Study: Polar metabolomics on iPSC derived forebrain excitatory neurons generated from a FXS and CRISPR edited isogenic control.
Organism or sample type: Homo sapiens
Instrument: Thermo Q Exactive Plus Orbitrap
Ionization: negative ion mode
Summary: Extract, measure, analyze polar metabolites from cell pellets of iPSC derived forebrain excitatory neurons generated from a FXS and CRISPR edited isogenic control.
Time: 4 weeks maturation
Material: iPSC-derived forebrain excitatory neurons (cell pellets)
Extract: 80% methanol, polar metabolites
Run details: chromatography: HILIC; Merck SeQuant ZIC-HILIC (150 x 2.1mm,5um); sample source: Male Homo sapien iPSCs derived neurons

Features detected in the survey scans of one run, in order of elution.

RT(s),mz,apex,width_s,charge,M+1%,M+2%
516,144.066,1.8e5,16,-,-,-
516,94.003,1.2e5,12,-,-,-
516,185.111,7.0e4,59,-,-,-
516,93.045,5.6e4,35,-,-,-
516,378.089,5.2e4,14,-,-,-
516,172.070,5.2e4,19,-,-,-
516,503.162,4.9e4,9,1,23,-
516,216.023,4.1e4,9,-,-,-
516,151.039,3.6e4,25,-,-,-
516,170.081,3.4e4,9,-,-,-
516,273.008,3.3e4,10,-,-,-
516,220.084,3.2e4,12,-,-,-
516,197.057,3.1e4,6,-,-,-
518,285.082,4.3e4,9,-,-,-
518,117.055,3.9e4,23,-,-,-
518,153.027,3.8e4,13,-,-,-
518,158.126,3.7e4,16,-,-,-
518,212.067,3.6e4,16,-,-,-
518,470.152,3.4e4,13,-,-,-
518,95.060,3.3e4,9,-,-,-
518,286.102,3.3e4,9,-,-,-
518,241.012,3.1e4,23,-,-,-
518,363.091,6.1e4,9,1,11,-
518,460.170,3.2e4,22,-,-,-
519,496.179,1.7e5,13,1,22,6
519,379.083,1.0e5,14,1,15,-
519,154.946,7.7e4,10,-,-,-
519,308.098,3.5e4,10,-,-,-
519,224.068,3.2e4,13,-,-,-
520,259.013,6.2e4,13,-,-,-
521,172.957,1.8e5,10,-,-,-
521,162.959,6.0e4,10,-,-,-
521,194.905,5.8e4,12,-,-,-
521,227.992,5.0e4,19,-,-,-
521,239.040,4.9e4,7,-,-,-
521,258.071,4.5e4,6,-,-,-
521,122.966,4.0e4,7,-,-,-
521,350.041,3.4e4,7,-,-,-
521,156.942,3.2e4,10,-,-,-
521,122.975,3.2e4,12,-,-,-
521,272.087,9.5e4,7,1,9,-
522,446.152,1.7e5,6,1,17,3
522,189.012,4.5e4,6,-,-,-
522,261.073,4.1e4,12,-,-,-
522,204.051,4.0e4,10,-,-,-
522,245.075,3.3e4,6,-,-,-
522,208.934,3.2e4,6,-,-,-
522,240.871,3.0e4,9,-,-,-
523,281.087,4.3e4,7,-,-,-
524,231.060,1.9e5,6,1,4,10
524,328.059,1.9e5,10,-,-,-
524,95.979,1.2e5,106,-,-,-
524,278.001,8.4e4,4,-,-,-
524,152.001,6.2e4,17,-,-,-
524,124.039,4.4e4,53,-,-,-
524,178.017,3.9e4,7,-,-,-
524,108.044,3.8e4,6,-,-,-
524,159.992,3.5e4,6,-,-,-
524,488.163,1.1e5,7,1,19,-
524,231.023,4.2e4,6,-,-,-
525,144.027,5.3e4,7,-,-,-
525,208.020,5.2e4,9,-,-,-
525,187.024,3.7e4,9,-,-,-
525,295.053,3.5e4,6,-,-,-
527,273.058,3.7e4,9,-,-,-
527,289.036,3.4e4,6,-,-,-
527,516.157,3.3e4,9,-,-,-
527,359.043,5.0e4,11,1,12,-
527,353.028,3.9e4,7,-,-,-
528,337.063,1.4e5,7,1,9,-
528,273.071,9.1e4,6,1,19,-
528,266.005,5.3e4,7,-,-,-
528,259.019,4.8e4,6,-,-,-
528,503.108,3.2e4,7,-,-,-
528,365.058,1.1e5,9,1,9,-
528,365.046,3.7e4,9,1,21,15
528,381.023,3.3e4,9,-,-,-
529,148.051,2.7e5,4,-,-,-
529,174.065,2.1e5,7,-,-,-
529,71.012,1.1e5,4,-,-,-
529,343.064,5.4e4,9,1,16,9
529,387.040,5.4e4,7,1,10,-
529,331.046,4.8e4,9,-,-,-
529,337.051,4.8e4,7,-,-,-
529,145.988,3.2e4,6,-,-,-
529,349.019,3.1e4,9,-,-,-
530,415.035,3.7e4,9,1,15,-
530,383.084,3.3e4,9,1,11,-
531,72.008,1.3e5,13,-,-,-
531,315.069,6.2e4,7,-,-,-
531,273.966,5.1e4,7,-,-,-
531,130.089,3.8e4,6,-,-,-
531,568.103,3.5e4,9,1,15,-
532,304.115,2.1e5,9,-,-,-
532,75.027,1.5e5,14,-,-,-
532,103.058,9.7e4,16,-,-,-
532,411.079,9.2e4,7,1,7,-
532,393.053,8.0e4,7,1,12,-
534,196.022,2.2e5,17,-,-,-
534,115.075,1.9e5,207,-,-,-
534,96.992,1.6e5,13,-,-,-
534,349.089,4.0e4,4,-,-,-
535,329.112,5.8e4,9,-,-,-
535,232.120,3.2e4,4,-,-,-
535,357.107,6.7e4,7,1,8,-
535,532.156,4.2e4,9,1,26,-
537,71.012,1.3e5,9,-,-,-
537,70.028,6.5e4,7,-,-,-
537,185.154,5.7e4,21,-,-,-
538,89.042,1.4e5,24,-,-,-
538,133.065,1.2e5,115,-,-,-
538,123.901,4.4e4,24,-,-,-
539,152.011,2.2e5,6,-,-,-
539,93.008,1.9e5,6,-,-,-
539,108.019,1.8e5,4,-,-,-
539,202.073,1.8e5,4,-,-,-
539,173.083,1.5e5,4,-,-,-
539,216.089,1.3e5,4,-,-,-
539,213.089,1.1e5,6,-,-,-
539,196.062,9.6e4,6,-,-,-
539,183.066,8.9e4,6,-,-,-
539,161.082,8.4e4,6,-,-,-
539,108.055,8.1e4,11,-,-,-
539,232.084,8.1e4,4,-,-,-
539,212.093,8.0e4,6,-,-,-
539,138.030,7.7e4,4,-,-,-
539,108.038,7.0e4,6,-,-,-
539,94.971,6.6e4,9,-,-,-
539,142.040,5.9e4,6,-,-,-
539,283.106,3.9e4,6,-,-,-
539,287.102,3.7e4,4,-,-,-
539,312.122,3.6e4,4,-,-,-
539,231.100,3.5e4,4,-,-,-
539,268.095,3.3e4,4,-,-,-
539,244.120,3.2e4,4,-,-,-
539,252.089,3.2e4,4,-,-,-
540,301.065,3.8e4,13,1,10,-
541,218.035,1.1e5,11,-,-,-
541,226.048,4.2e4,10,-,-,-
541,562.155,3.6e4,6,-,-,-
541,221.104,3.5e4,4,-,-,-
542,131.081,8.7e4,13,-,-,-
542,158.126,4.4e4,7,-,-,-
542,123.992,3.9e4,10,-,-,-
542,351.094,3.2e4,14,1,10,-
544,280.036,1.6e5,14,1,4,-
544,174.061,8.2e4,6,-,-,-
544,174.020,7.6e4,6,-,-,-
544,329.060,5.9e4,13,-,-,-
544,427.125,3.2e4,11,-,-,-
545,158.081,6.0e4,29,-,-,-
545,98.966,5.7e4,22,-,-,-
545,300.049,4.7e4,13,-,-,-
545,94.037,3.5e4,19,-,-,-
545,315.096,3.2e4,11,-,-,-
547,205.960,8.6e4,13,-,-,-
547,548.192,6.7e4,11,-,-,-
547,133.026,6.2e4,11,-,-,-
547,156.066,4.1e4,17,-,-,-
547,207.955,3.5e4,10,-,-,-
547,213.186,3.3e4,10,-,-,-
547,152.926,3.3e4,9,-,-,-
547,95.060,3.3e4,14,-,-,-
548,184.062,2.0e5,56,-,-,-
548,287.050,1.2e5,10,1,14,-
548,188.093,6.9e4,6,-,-,-
548,193.072,6.5e4,10,-,-,-
548,334.126,6.4e4,16,1,10,-
548,151.062,6.3e4,22,-,-,-
548,190.061,5.9e4,19,-,-,-
548,172.051,5.5e4,9,-,-,-
548,337.079,5.0e4,13,-,-,-
548,94.040,4.8e4,10,-,-,-
548,115.014,4.7e4,9,-,-,-
548,97.003,4.5e4,7,-,-,-
548,282.111,4.5e4,3,-,-,-
548,84.019,4.4e4,6,-,-,-
548,244.084,4.4e4,4,-,-,-
548,227.105,4.4e4,5,-,-,-
548,215.068,3.8e4,7,-,-,-
548,254.105,3.5e4,4,-,-,-
548,131.060,3.5e4,6,-,-,-
548,520.145,3.5e4,10,1,15,-
549,132.033,1.1e5,13,-,-,-
549,131.980,4.5e4,10,-,-,-
549,132.022,3.8e4,9,-,-,-
549,117.055,3.2e4,27,-,-,-
551,449.107,3.2e4,13,-,-,-
551,242.944,3.1e4,14,-,-,-
552,170.046,5.8e4,13,-,-,-
552,102.018,4.9e4,27,-,-,-
552,180.077,4.2e4,17,-,-,-
552,218.068,3.7e4,14,-,-,-
552,187.024,3.6e4,16,-,-,-
554,195.051,3.9e4,33,-,-,-
554,576.161,4.4e4,12,1,17,-
555,140.071,4.3e4,23,-,-,-
555,197.093,3.5e4,17,-,-,-
555,91.039,3.4e4,7,-,-,-
555,126.019,3.2e4,6,-,-,-
